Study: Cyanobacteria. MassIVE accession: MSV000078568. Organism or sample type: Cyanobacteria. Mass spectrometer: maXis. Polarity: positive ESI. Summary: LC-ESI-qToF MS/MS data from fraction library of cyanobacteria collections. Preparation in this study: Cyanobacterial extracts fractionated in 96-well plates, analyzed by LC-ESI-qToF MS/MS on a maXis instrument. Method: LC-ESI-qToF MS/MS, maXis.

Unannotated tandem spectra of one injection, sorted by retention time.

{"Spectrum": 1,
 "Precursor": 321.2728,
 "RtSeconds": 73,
 "mzs": [112.9233,113.8683,162.9720,163.9759,164.9671,166.9651,180.9832,181.2007,182.9755,195.1406,225.9196,240.9873,241.9891,242.9851,244.9798,245.0078,277.2160,302.9348],
 "intensities": [75,76,999,82,220,158,619,73,119,82,76,706,87,212,96,73,78,87]}

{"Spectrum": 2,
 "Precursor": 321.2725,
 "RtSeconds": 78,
 "mzs": [101.9506,106.0679,119.0062,162.9730,163.9740,180.9832,181.9866,183.9892,199.0028,215.9856,219.1730,240.9842,242.9815,244.9802,258.9999,263.0057,280.9257,319.2287],
 "intensities": [78,96,76,999,232,389,93,76,76,86,76,255,94,126,88,78,99,78]}

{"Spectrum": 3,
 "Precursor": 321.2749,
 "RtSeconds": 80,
 "mzs": [114.8793,126.0336,162.9730,164.9673,166.0271,168.9188,170.9186,180.9845,184.9811,210.9823,211.9835,233.0212,240.9885,242.0770,242.9839,250.0704,260.0129,319.2233],
 "intensities": [88,80,999,200,77,73,80,533,73,97,73,90,326,92,284,101,103,79]}

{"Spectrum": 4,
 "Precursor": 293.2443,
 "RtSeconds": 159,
 "mzs": [97.9940,111.0895,112.9955,116.9660,133.0673,134.9607,137.0072,140.1082,146.0053,155.0044,157.0175,160.1344,161.1346,185.0966,213.1112,214.9247,223.1344,241.0986],
 "intensities": [588,611,622,533,533,688,533,844,677,644,999,555,533,566,611,533,566,555]}

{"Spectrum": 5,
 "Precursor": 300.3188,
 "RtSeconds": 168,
 "mzs": [120.0902,125.0626,138.1372,140.1415,141.1468,171.1219,190.1720,195.9835,199.1438,200.9900,207.1743,211.1781,216.0433,219.0952,242.1282,247.1668,268.0551,285.2247],
 "intensities": [524,483,483,999,574,433,425,441,583,433,682,441,458,658,557,425,425,808]}

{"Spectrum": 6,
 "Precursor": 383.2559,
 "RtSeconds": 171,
 "mzs": [185.1326,195.0989,200.9762,221.0804,223.0910,239.1307,251.1251,263.1234,270.0136,279.1197,307.2195,319.1906,337.1581,345.1598,347.1860,349.2078,363.1767,381.1879],
 "intensities": [195,214,184,203,222,165,192,178,187,211,230,176,225,209,214,200,167,999]}

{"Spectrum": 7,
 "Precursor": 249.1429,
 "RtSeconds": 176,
 "mzs": [119.0509,123.0810,128.0596,146.1431,149.1289,151.0864,162.0773,163.0083,163.0744,188.0956,191.1204,200.0833,228.1050,231.1352,233.1483,247.1273,247.1709,249.1439],
 "intensities": [386,386,553,360,366,366,347,360,347,386,366,360,406,353,373,693,380,999]}

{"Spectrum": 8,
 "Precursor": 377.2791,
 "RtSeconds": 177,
 "mzs": [150.1463,164.9627,165.0445,199.0068,205.1293,224.0662,232.0770,233.1148,241.0767,333.1316,339.1975,343.1826,345.1666,345.2014,350.3759,357.2113,375.1735,375.2108],
 "intensities": [161,161,173,170,221,207,170,190,266,209,204,207,238,215,173,226,198,999]}

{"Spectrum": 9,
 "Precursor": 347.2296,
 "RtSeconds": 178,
 "mzs": [109.0010,119.0847,129.0690,155.0844,189.1669,197.1298,198.0912,229.0718,240.0559,240.0898,259.1368,277.1696,283.1048,311.1563,313.1774,329.1521,345.1672,345.2362],
 "intensities": [373,350,442,500,316,402,327,436,316,321,327,345,425,373,442,425,999,436]}

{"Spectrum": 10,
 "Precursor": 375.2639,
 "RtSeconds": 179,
 "mzs": [109.1041,132.0945,137.0989,143.0877,164.0787,178.0678,194.1306,197.0950,223.1082,245.1571,297.1265,325.1912,331.0915,343.1867,355.1915,357.2052,358.2120,373.1949],
 "intensities": [270,253,284,375,301,305,371,253,292,270,249,236,240,432,554,628,318,999]}

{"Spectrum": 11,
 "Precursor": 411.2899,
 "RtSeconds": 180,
 "mzs": [109.1007,129.0659,137.0617,153.1307,185.0966,195.0974,255.1422,262.1479,279.1530,281.0416,309.1707,331.2220,335.1044,365.1978,366.1973,409.1483,409.1627,409.2151],
 "intensities": [363,347,352,321,497,383,316,549,492,305,549,316,373,999,326,331,383,880]}

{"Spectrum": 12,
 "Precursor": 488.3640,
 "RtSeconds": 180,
 "mzs": [131.0879,173.0771,175.0328,197.0804,198.0593,199.0827,221.1066,229.0716,242.9719,251.1224,345.1330,363.1422,365.1470,413.2681,414.2648,427.2399,470.2832,485.2781],
 "intensities": [265,297,297,302,328,276,265,286,281,999,265,260,265,375,437,270,661,260]}

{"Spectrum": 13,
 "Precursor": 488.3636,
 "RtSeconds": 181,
 "mzs": [111.0820,143.0924,203.0694,239.0581,250.0917,251.1244,277.0994,295.0141,295.1098,297.1780,324.1838,360.7460,413.2611,414.2653,417.0482,417.1376,469.2068,470.2925],
 "intensities": [401,416,401,522,424,999,409,394,454,507,500,424,704,447,401,409,401,613]}

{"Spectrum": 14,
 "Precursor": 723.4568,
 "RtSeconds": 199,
 "mzs": [181.0523,193.0539,211.0635,223.0623,229.0734,241.0744,247.0841,305.1029,323.1147,341.1693,345.1423,363.1491,365.1927,373.1604,373.1972,377.2306,379.2069,381.1584],
 "intensities": [317,215,805,413,999,230,341,198,245,287,240,241,273,326,295,357,285,276]}

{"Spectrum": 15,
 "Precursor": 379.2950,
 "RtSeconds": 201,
 "mzs": [157.0188,161.0940,199.0243,203.1579,205.9896,211.0606,223.0721,230.0754,241.0763,271.1670,292.1653,295.1175,316.2271,331.1975,333.1631,335.1242,347.1516,377.2263],
 "intensities": [118,118,157,122,133,159,124,165,178,152,174,157,120,137,154,213,185,999]}

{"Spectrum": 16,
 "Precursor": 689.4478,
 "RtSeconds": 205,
 "mzs": [205.0837,207.0981,247.1302,258.1222,261.1445,301.1394,319.1469,330.1724,345.1611,347.1809,348.1827,349.1984,350.2024,355.1519,356.1540,365.1938,366.1980,379.2437],
 "intensities": [138,399,91,89,85,282,88,84,98,564,163,999,114,485,150,694,300,99]}

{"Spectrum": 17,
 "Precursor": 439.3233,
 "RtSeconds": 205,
 "mzs": [203.0757,211.0592,261.1451,278.1479,279.1588,291.1522,305.1667,307.1871,323.1145,345.1341,347.1781,361.2305,363.1418,391.2036,393.2239,394.2210,395.1503,437.2504],
 "intensities": [352,410,305,266,446,690,266,334,363,280,241,270,456,438,963,266,241,999]}

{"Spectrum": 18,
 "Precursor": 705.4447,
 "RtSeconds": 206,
 "mzs": [195.0978,205.0836,206.1263,207.0990,208.0998,247.1282,278.1451,301.1434,319.1519,320.1518,331.1873,347.1826,355.1491,363.1794,365.1935,366.1957,367.1990,379.2443],
 "intensities": [40,76,56,125,37,62,39,41,120,33,104,30,96,32,999,162,42,88]}

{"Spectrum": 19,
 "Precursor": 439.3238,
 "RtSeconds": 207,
 "mzs": [52.8972,137.0993,147.0808,209.0795,223.1273,231.0542,238.1582,253.0589,279.1601,280.1607,283.1042,292.0967,306.1013,366.2895,391.2129,393.2241,394.2285,437.2487],
 "intensities": [214,199,203,283,333,199,195,260,505,394,210,214,199,207,253,999,348,662]}

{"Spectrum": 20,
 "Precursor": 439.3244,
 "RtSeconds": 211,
 "mzs": [211.0588,223.1307,263.1620,279.1559,280.1591,293.1737,307.1870,308.1967,309.1895,323.1821,337.1971,359.2223,363.1484,393.2243,394.2271,403.2448,421.2557,437.2505],
 "intensities": [75,53,54,484,79,58,120,176,52,91,125,52,66,999,163,62,107,152]}

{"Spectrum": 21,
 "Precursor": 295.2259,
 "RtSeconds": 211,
 "mzs": [117.0707,119.0867,135.1285,137.0606,145.1027,149.0955,152.0816,155.0826,159.1173,160.1331,183.1164,189.1184,207.1451,233.1860,257.2014,275.1987,277.1833,293.2072],
 "intensities": [524,443,427,548,653,540,403,564,411,974,725,459,508,596,475,862,999,974]}

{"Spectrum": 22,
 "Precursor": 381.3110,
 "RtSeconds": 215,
 "mzs": [105.0311,113.0626,121.0942,129.0711,145.1043,149.0933,169.1013,187.1156,191.1050,302.1637,307.2311,312.2317,313.1979,323.1653,323.2297,335.2219,379.2058,379.2446],
 "intensities": [229,242,209,213,217,238,201,242,213,250,205,205,209,217,352,495,299,999]}

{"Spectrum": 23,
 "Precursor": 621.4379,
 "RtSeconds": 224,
 "mzs": [115.0122,159.0020,160.0072,163.0755,239.1390,271.1642,295.1269,301.1387,303.1643,311.1835,315.1505,331.1834,333.1641,333.2009,334.1682,334.2053,335.1725,351.1782],
 "intensities": [66,141,83,76,111,107,75,101,69,113,256,133,999,163,306,166,122,74]}

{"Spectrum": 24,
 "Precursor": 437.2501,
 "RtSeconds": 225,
 "mzs": [121.0986,161.0959,165.1298,179.0739,184.0984,211.0584,214.1046,233.1556,239.1670,249.1404,253.0723,309.1452,323.1794,337.2001,393.2260,403.2357,435.2319,437.2497],
 "intensities": [285,267,272,342,250,246,267,263,254,237,254,237,267,311,359,289,574,999]}

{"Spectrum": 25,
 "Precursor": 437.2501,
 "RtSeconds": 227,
 "mzs": [171.0838,195.0948,234.8204,245.0681,253.1450,261.1729,279.1557,293.1423,311.1812,315.2025,321.1679,323.1819,347.1449,374.2618,397.1153,434.2333,435.2398,437.2476],
 "intensities": [284,369,289,312,289,289,375,295,312,295,289,431,414,312,289,289,619,999]}

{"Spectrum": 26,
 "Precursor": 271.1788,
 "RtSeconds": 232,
 "mzs": [105.0688,114.0102,131.0854,153.0993,163.1459,177.1634,185.0958,187.1469,204.1435,211.0785,211.1131,223.1441,223.1693,251.1480,263.1346,269.0614,269.1298,269.2243],
 "intensities": [590,340,375,361,874,507,402,416,382,333,784,347,611,368,361,340,999,361]}

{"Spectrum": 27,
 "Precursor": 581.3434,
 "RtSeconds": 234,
 "mzs": [121.1007,151.0414,169.0537,271.1436,287.1116,305.1112,311.1868,313.1779,315.1550,331.1916,333.1124,333.1647,333.2033,334.1149,335.1111,349.1756,351.1259,352.1297],
 "intensities": [105,305,280,112,170,109,121,105,194,155,999,99,668,315,575,105,405,115]}

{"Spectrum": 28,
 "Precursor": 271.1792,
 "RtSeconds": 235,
 "mzs": [105.0697,113.0222,115.0035,122.1077,151.0421,157.0538,163.0685,169.0538,171.0711,177.1610,188.1592,189.1630,203.1439,213.1395,220.0808,250.1463,251.1468,269.1350],
 "intensities": [135,135,135,135,253,133,156,250,135,376,140,204,158,138,210,204,286,999]}

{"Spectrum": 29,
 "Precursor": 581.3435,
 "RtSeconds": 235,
 "mzs": [151.0424,169.0532,187.0636,235.1297,287.1039,305.1181,311.1773,331.1894,332.1858,332.2596,333.1134,333.1566,333.2013,334.1165,334.2034,335.1113,336.1133,351.1238],
 "intensities": [284,229,77,140,96,223,78,159,84,76,999,144,682,223,169,573,101,386]}

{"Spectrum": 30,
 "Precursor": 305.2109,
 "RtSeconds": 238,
 "mzs": [127.0377,134.9774,149.0591,153.0199,167.0400,169.0492,193.0683,201.0726,205.0810,219.0783,220.9448,227.1315,250.1525,268.1359,277.1379,303.1893,303.2253,305.2114],
 "intensities": [248,341,329,349,252,353,430,235,422,325,256,240,248,999,524,305,268,390]}

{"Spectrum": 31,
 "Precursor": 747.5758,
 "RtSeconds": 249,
 "mzs": [164.9453,185.0875,229.0715,279.1243,325.2142,337.1847,358.2081,381.2500,382.2531,385.2352,386.2399,387.2438,397.1938,426.1888,492.2320,505.2694,621.3052,684.0458],
 "intensities": [36,29,31,33,132,30,29,33,57,999,215,43,32,37,37,30,40,30]}

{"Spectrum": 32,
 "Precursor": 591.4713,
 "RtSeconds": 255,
 "mzs": [76.9906,180.0463,223.0996,224.1011,229.1142,241.1100,242.1118,259.1189,260.1310,298.1223,383.2518,407.2469,407.7590,408.2493,409.2548,415.1288,425.2579,426.2594],
 "intensities": [96,71,412,168,110,520,96,308,73,79,73,999,72,367,110,72,604,99]}

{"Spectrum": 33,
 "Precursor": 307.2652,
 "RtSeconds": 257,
 "mzs": [95.0835,97.0655,143.0901,149.1315,177.0561,203.0554,223.1035,229.1160,230.1188,241.1111,243.1520,259.1205,261.2267,263.2015,287.1140,289.2127,304.1786,305.1536],
 "intensities": [146,152,146,196,171,230,707,999,160,609,163,283,163,154,191,163,154,208]}

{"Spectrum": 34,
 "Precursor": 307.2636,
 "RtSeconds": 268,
 "mzs": [109.1061,142.0783,149.1003,149.1311,159.1163,179.0699,180.0948,182.0574,196.1325,205.0902,230.9607,241.1124,243.0503,247.1685,291.1965,305.1595,305.2109,307.2617],
 "intensities": [694,395,368,604,541,389,395,382,375,624,444,777,368,604,382,735,562,999]}

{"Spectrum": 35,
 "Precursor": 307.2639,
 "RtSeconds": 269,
 "mzs": [95.0689,123.0838,127.0737,151.0750,151.1141,179.0659,187.1481,197.1863,223.0996,229.1201,239.0654,241.1092,246.1407,259.1184,262.1609,286.1664,305.1554,307.2598],
 "intensities": [539,428,412,420,428,611,603,460,666,508,420,650,397,492,484,460,674,999]}

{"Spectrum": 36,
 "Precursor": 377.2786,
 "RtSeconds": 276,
 "mzs": [105.0678,131.0817,143.0860,145.9395,172.0560,214.9234,223.0974,229.1131,232.1025,241.1065,257.8745,280.0832,301.1133,319.0719,333.1757,362.2459,375.1319,375.2142],
 "intensities": [212,135,175,138,138,132,138,157,163,157,172,157,148,141,157,148,148,999]}

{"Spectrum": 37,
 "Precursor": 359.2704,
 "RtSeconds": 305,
 "mzs": [107.0826,196.9610,205.9154,213.1734,221.1201,231.1056,251.0969,254.9233,284.1258,290.9750,301.2084,302.0309,313.1590,326.0782,328.2632,344.2186,357.1420,357.2556],
 "intensities": [409,495,580,457,466,704,419,447,447,438,428,428,419,495,447,428,999,514]}

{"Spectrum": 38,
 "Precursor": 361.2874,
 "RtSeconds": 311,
 "mzs": [75.1054,144.1354,190.1708,214.1655,229.1255,236.9194,238.0847,242.8951,271.0883,275.0569,276.9345,277.1869,282.9033,298.0333,333.1989,356.0754,359.1462,359.2175],
 "intensities": [189,158,175,179,172,144,148,158,141,144,220,161,168,175,151,151,254,999]}

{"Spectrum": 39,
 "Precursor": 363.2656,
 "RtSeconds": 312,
 "mzs": [145.1047,183.0339,206.8707,223.2461,227.0977,253.0626,253.2494,267.0188,269.1005,286.3130,286.8969,303.1046,303.6765,315.1595,317.2683,322.0924,323.1395,361.2353],
 "intensities": [72,67,84,67,85,67,69,90,84,85,72,67,69,72,66,66,70,999]}

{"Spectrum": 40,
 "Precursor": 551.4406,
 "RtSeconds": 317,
 "mzs": [251.1311,263.1318,264.1377,269.1407,279.1936,281.1423,282.1472,283.1573,293.2057,295.1572,296.1617,299.1521,301.1751,313.1689,314.1712,331.1786,332.1811,519.3339],
 "intensities": [82,527,104,67,91,526,110,55,100,777,112,206,69,999,226,159,46,61]}

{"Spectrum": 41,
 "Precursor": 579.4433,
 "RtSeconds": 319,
 "mzs": [175.0475,179.9970,225.0906,279.1909,280.2003,301.1740,302.1761,321.1312,322.1300,323.0923,323.2184,324.2224,325.2340,331.1910,332.1730,544.3156,562.3285,577.3205],
 "intensities": [89,91,100,111,93,869,130,107,114,95,999,200,136,103,95,100,168,93]}

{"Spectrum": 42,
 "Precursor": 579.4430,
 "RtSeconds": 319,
 "mzs": [123.0826,242.2833,268.0740,275.1108,279.1931,288.1035,294.7733,295.1937,301.1750,302.1760,303.1800,321.1336,321.1798,323.2189,324.2202,413.6801,440.2199,557.3719],
 "intensities": [134,92,89,79,239,82,90,79,999,216,77,250,237,717,242,82,84,98]}

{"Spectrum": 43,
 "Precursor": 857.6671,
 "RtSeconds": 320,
 "mzs": [281.1401,291.1245,295.1562,301.1743,302.1775,313.1648,319.1574,343.0975,349.1672,350.1618,507.3010,551.3672,552.3613,579.3594,580.3629,599.3105,605.3651,625.3736],
 "intensities": [24,21,56,999,290,45,24,46,27,22,41,25,41,125,40,39,22,23]}

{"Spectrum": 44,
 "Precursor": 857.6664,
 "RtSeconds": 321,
 "mzs": [295.1588,301.1754,302.1776,303.1823,313.1638,331.1526,349.1725,507.2965,551.3633,579.3584,579.4237,580.3616,581.3608,587.3667],
 "intensities": [28,999,206,26,31,21,25,21,39,72,22,40,26,26]}

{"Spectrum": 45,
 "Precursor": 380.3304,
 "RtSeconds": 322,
 "mzs": [153.1524,178.1151,206.1140,255.1667,279.1933,280.1947,281.1329,295.1595,301.1693,303.1546,313.1665,330.2419,331.1796,341.1616,344.2604,348.2572,362.2673,363.2651],
 "intensities": [78,67,180,74,999,453,102,163,89,78,101,225,109,103,82,106,259,136]}

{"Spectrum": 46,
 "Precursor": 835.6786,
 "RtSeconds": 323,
 "mzs": [301.1751,302.1786,579.3607,580.3625,581.3644],
 "intensities": [999,171,621,235,26]}

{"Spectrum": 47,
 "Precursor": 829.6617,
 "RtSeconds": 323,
 "mzs": [295.1560,301.1749,302.1856,373.1937,413.1637,569.3260,573.3442,574.3469,575.3466,579.3599,664.3435],
 "intensities": [25,430,32,22,20,20,999,355,99,192,20]}

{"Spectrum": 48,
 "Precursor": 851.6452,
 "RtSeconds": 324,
 "mzs": [170.0694,269.0764,301.1720,319.1945,345.1291,403.1870,459.8403,573.3408,574.3428,577.3438,579.3621,595.3314,596.3149,596.3490,600.3304,845.5143,847.5313,848.5043],
 "intensities": [116,99,999,114,105,99,105,588,588,127,140,224,174,95,95,112,134,95]}

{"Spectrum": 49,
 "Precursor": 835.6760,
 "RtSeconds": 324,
 "mzs": [69.0827,125.1202,178.9397,301.1743,302.1118,302.1770,303.1811,304.1887,307.1909,414.2692,575.3452,579.2072,579.3605,580.3615,581.3634],
 "intensities": [21,22,21,999,23,175,28,25,22,27,26,20,955,246,46]}

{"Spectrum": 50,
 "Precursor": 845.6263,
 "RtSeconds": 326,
 "mzs": [225.1850,301.1753,333.1447,349.1599,354.0886,391.1770,427.1133,432.2234,557.2847,569.3032,573.3425,574.3683,575.3391,590.3212,591.3157,592.2034,769.5406,813.7696],
 "intensities": [521,844,858,577,718,605,549,577,844,591,999,521,535,535,521,605,549,549]}

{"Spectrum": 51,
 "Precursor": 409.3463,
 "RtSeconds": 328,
 "mzs": [149.1365,156.0402,185.0493,193.0844,212.1199,263.1252,281.1388,292.9097,295.1552,313.1648,328.6527,329.2410,332.1900,335.1777,363.2717,364.2758,370.1454,407.2761],
 "intensities": [595,606,476,535,678,500,808,476,904,916,725,618,583,511,488,880,511,999]}

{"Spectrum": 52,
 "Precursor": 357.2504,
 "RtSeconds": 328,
 "mzs": [91.0532,132.9789,135.0820,138.1285,143.1424,179.1431,180.0811,182.1557,191.0823,200.0302,204.1060,271.1339,276.0608,278.0961,279.1925,280.1948,281.1951,313.1657],
 "intensities": [23,23,24,24,94,23,26,128,36,34,28,28,26,23,999,136,40,29]}

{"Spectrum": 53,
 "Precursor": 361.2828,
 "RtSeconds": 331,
 "mzs": [122.0928,149.0856,179.1413,182.1524,183.1608,204.1090,207.0875,222.1553,223.1652,230.0210,233.1428,279.1917,280.1951,281.1974,301.1674,333.3590,343.2475,359.2197],
 "intensities": [625,220,503,319,338,216,216,500,267,240,228,999,322,606,279,240,338,484]}

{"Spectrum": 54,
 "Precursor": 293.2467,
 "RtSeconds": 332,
 "mzs": [110.1053,115.0707,131.0862,135.1194,157.9579,160.1331,187.1154,201.1665,209.1202,232.1023,249.0806,249.2219,253.1481,255.2100,275.1964,276.2004,281.1450,291.1916],
 "intensities": [399,485,419,399,409,913,437,495,457,428,428,419,419,409,999,419,761,913]}

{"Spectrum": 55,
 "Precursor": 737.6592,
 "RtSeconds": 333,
 "mzs": [212.1292,236.1271,280.1662,362.2645,363.2645,377.2101,379.2445,380.2764,381.2759,382.2810,383.2240,396.2503,396.3027,397.2063,397.2534,398.2646,403.2449,414.2591],
 "intensities": [70,66,73,235,130,78,147,999,123,104,102,151,87,67,73,149,70,71]}

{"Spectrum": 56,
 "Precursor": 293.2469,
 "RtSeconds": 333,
 "mzs": [102.0900,113.0562,121.0941,145.0562,159.1304,160.1329,161.1319,165.0530,170.0443,193.0877,193.9180,197.0924,229.1140,249.2220,274.1932,275.1940,281.1440,291.1950],
 "intensities": [319,289,265,319,259,999,289,283,253,343,259,355,349,259,265,271,488,548]}

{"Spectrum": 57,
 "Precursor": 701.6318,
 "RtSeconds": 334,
 "mzs": [207.0679,281.1468,301.1760,345.2639,359.2210,361.2339,362.2652,362.3669,363.2671,363.7659,364.2753,365.2838,412.0923,448.3396,460.1456,499.1233,570.8628,639.3698],
 "intensities": [55,52,84,55,87,226,999,53,316,53,180,55,50,57,52,51,66,83]}

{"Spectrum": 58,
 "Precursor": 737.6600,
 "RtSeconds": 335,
 "mzs": [122.0598,301.1776,330.2352,349.2948,361.2243,362.2720,363.2692,364.2712,371.1159,379.2469,380.2768,381.2772,383.2162,393.2786,396.2523,397.2502,430.2250,635.3066],
 "intensities": [65,59,65,63,82,223,73,57,59,236,999,240,78,69,68,64,64,60]}

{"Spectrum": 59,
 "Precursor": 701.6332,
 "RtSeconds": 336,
 "mzs": [146.9919,167.9441,173.0911,177.0401,269.1531,301.1725,313.1852,317.1521,348.1615,349.2093,361.2325,362.1098,362.2657,363.1454,363.2660,364.2857,441.1227,643.3260],
 "intensities": [90,89,69,84,69,72,67,99,82,69,351,72,999,92,360,231,77,69]}

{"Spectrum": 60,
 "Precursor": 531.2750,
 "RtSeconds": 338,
 "mzs": [207.7878,279.1926,280.1989,283.0955,286.1098,298.1791,304.1736,331.1446,362.6861,402.2238,404.1478,429.2255,430.2319,487.2151,488.2198,489.2158,528.3143,529.2944],
 "intensities": [38,999,46,44,44,39,43,43,39,43,65,47,45,204,49,45,44,40]}

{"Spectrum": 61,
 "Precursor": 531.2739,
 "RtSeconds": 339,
 "mzs": [185.8066,279.1919,283.0959,303.1479,346.1508,347.1187,371.2105,386.1780,400.1998,402.2190,404.1473,414.2195,429.2283,430.2307,487.2183,488.2205,488.2611,529.2825],
 "intensities": [42,999,41,85,42,59,48,61,43,177,111,55,135,81,318,112,53,51]}

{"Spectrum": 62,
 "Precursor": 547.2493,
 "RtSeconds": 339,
 "mzs": [111.0180,139.0008,207.0918,237.1566,263.1301,279.1851,281.1408,283.1548,295.1548,295.2237,299.1562,313.1678,331.1506,333.1724,342.1888,451.6973,486.9781,500.7790],
 "intensities": [128,137,140,137,532,299,350,142,999,142,125,939,131,159,148,134,142,137]}

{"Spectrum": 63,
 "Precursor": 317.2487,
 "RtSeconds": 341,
 "mzs": [145.1000,192.1220,205.0922,208.1181,210.0429,225.0372,252.1339,260.1651,264.1244,265.8995,274.0893,275.1642,287.1630,297.1943,299.1823,304.1568,315.1916,315.2254],
 "intensities": [572,606,561,572,651,617,640,606,527,516,527,572,516,595,561,606,876,999]}

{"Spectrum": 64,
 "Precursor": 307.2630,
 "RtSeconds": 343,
 "mzs": [102.8588,147.1202,153.1295,167.0381,175.1474,178.1729,179.1489,183.0826,202.1166,217.1996,223.0565,259.2132,261.1801,269.2289,287.2117,305.1602,305.2097,305.2465],
 "intensities": [440,415,440,415,440,406,914,389,398,406,423,516,448,406,474,686,999,643]}

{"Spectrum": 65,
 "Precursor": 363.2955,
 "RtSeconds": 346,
 "mzs": [105.0723,173.1363,180.1466,199.0677,216.0752,220.1126,225.0105,255.1223,263.1263,267.1307,267.2121,279.1912,285.2629,290.2143,301.1279,343.2308,348.2297,361.2340],
 "intensities": [55,77,62,62,56,57,56,54,97,57,52,102,66,63,56,55,55,999]}

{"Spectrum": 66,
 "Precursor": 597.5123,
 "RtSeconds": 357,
 "mzs": [147.1210,165.0621,174.9509,219.0374,226.9484,229.1131,277.1198,307.2256,308.2221,310.1352,310.2127,311.2181,312.7583,519.8883,526.3643,566.9857,574.1626,577.7057],
 "intensities": [71,64,72,56,75,60,56,433,84,68,999,231,56,64,60,81,58,90]}

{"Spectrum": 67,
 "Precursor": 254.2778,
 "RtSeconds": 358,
 "mzs": [98.1048,107.0874,109.1044,124.0893,133.0966,151.1064,155.1042,156.1418,163.1456,165.1621,170.1602,179.1821,189.1635,203.0980,207.1728,211.9750,225.1909,229.0381],
 "intensities": [349,317,374,317,333,333,341,447,398,796,358,341,755,358,999,341,366,358]}

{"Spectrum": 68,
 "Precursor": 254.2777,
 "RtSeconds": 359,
 "mzs": [93.0706,107.0834,111.0837,124.0296,140.1228,156.1429,158.9340,165.1670,167.1459,181.0863,189.1625,190.1646,194.1225,198.1772,199.1881,207.1737,213.0716,224.2067],
 "intensities": [511,722,566,600,600,622,755,999,655,522,955,577,644,511,577,977,588,511]}

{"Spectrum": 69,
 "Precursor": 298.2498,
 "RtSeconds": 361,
 "mzs": [134.0681,142.8826,147.0801,158.9287,165.0929,168.9527,173.1005,183.1403,214.0832,214.9142,217.0367,222.0101,245.1980,257.1520,258.1549,261.0306,292.9270,296.2328],
 "intensities": [699,716,732,999,783,716,832,699,799,699,949,732,932,716,882,815,749,732]}

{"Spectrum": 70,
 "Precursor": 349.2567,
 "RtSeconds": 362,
 "mzs": [135.0810,169.1048,192.1086,237.1939,242.1413,248.9001,271.1440,272.2876,275.0130,285.0749,289.9606,311.1353,312.1354,316.2119,317.1467,323.1098,335.2938],
 "intensities": [799,872,818,709,818,636,818,709,999,999,945,527,690,727,727,654,636]}

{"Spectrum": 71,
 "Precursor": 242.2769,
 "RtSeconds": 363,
 "mzs": [135.1016,138.0547,140.1435,143.9924,152.9573,162.1169,162.9705,172.1725,173.1991,174.0040,194.0187,212.0867,221.9497,221.9823,223.1073],
 "intensities": [364,406,406,364,458,531,510,999,468,541,676,728,437,478,500]}

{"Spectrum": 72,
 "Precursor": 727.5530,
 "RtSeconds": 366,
 "mzs": [151.0732,169.0837,226.9516,301.1763,305.1779,359.2051,362.2814,398.9826,399.2092,406.6822,433.2984,448.7292,487.1273,495.0908,564.4557,627.7882,645.2727,663.1972],
 "intensities": [661,647,563,844,563,605,647,577,521,661,521,563,647,661,703,676,999,563]}

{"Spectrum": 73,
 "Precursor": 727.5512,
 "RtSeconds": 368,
 "mzs": [226.9498,230.9285,269.0984,273.1248,327.2244,331.1740,447.2129,462.8506,557.0627,561.3963,568.0113,606.4451,616.8084,619.3942,650.5193,661.3943,677.0576,723.4129],
 "intensities": [946,785,714,785,714,803,981,785,785,767,874,803,999,785,839,839,785,821]}

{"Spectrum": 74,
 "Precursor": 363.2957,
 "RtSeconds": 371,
 "mzs": [144.0140,147.0239,173.7942,184.9751,185.0789,187.0865,191.0038,222.1841,234.2274,250.0753,301.1421,303.2417,327.1805,333.2526,339.1520,347.2652,361.2350,361.7820],
 "intensities": [217,222,232,212,594,207,212,222,270,246,222,241,246,265,227,222,999,236]}
